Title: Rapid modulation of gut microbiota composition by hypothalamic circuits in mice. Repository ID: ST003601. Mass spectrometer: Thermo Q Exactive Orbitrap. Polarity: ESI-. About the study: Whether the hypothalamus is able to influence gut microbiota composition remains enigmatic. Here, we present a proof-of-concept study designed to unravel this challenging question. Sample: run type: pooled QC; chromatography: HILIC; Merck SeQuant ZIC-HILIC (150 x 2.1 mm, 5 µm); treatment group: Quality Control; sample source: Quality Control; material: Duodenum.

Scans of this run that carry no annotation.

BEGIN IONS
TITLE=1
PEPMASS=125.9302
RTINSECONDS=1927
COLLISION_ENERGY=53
125.9303 100
65.9986 35
91.9918 34
74.0771 23
END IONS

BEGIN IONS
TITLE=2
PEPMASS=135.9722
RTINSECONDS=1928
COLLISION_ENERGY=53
61.9883 100
135.9721 15
91.9902 13
65.9983 7
107.1406 6
89.9835 5
END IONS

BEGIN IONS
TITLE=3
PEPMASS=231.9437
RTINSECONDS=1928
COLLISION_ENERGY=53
61.9884 100
91.9915 19
99.9269 16
150.0595 6
112.8610 6
131.0718 6
END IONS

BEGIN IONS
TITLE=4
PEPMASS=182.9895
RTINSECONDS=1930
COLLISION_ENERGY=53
68.9958 100
112.9871 27
END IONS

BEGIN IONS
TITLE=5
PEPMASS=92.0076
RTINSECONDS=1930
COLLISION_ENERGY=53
78.5688 100
54.6791 84
63.9593 80
64.1183 74
64.7022 71
END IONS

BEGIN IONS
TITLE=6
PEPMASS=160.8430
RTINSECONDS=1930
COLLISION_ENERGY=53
160.8434 100
132.8671 19
91.9912 16
86.3971 16
115.4887 15
108.6738 15
66.2707 13
54.3791 13
END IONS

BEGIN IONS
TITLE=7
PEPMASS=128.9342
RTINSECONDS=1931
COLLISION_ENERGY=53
84.9438 100
91.9898 14
57.5163 13
109.9115 13
67.7919 13
53.4632 12
60.2103 12
89.2213 12
END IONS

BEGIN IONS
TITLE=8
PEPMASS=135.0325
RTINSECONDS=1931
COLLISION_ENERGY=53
135.0326 100
92.0263 98
65.0147 74
91.9926 72
99.9267 66
END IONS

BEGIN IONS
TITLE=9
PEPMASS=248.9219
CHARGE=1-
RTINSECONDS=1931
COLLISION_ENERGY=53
99.9272 100
91.9925 57
61.9885 44
143.0688 42
END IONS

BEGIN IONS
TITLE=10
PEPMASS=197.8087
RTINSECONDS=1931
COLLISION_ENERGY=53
61.9883 100
162.8403 52
91.9927 42
99.1003 34
183.7936 32
131.8986 31
END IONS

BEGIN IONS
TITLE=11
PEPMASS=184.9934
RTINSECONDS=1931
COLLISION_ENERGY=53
68.9958 100
114.9911 22
68.9927 17
178.1611 16
120.0799 15
109.9730 15
END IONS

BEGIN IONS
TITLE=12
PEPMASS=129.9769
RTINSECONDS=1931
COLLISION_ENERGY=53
61.9883 100
91.2435 13
52.5724 9
END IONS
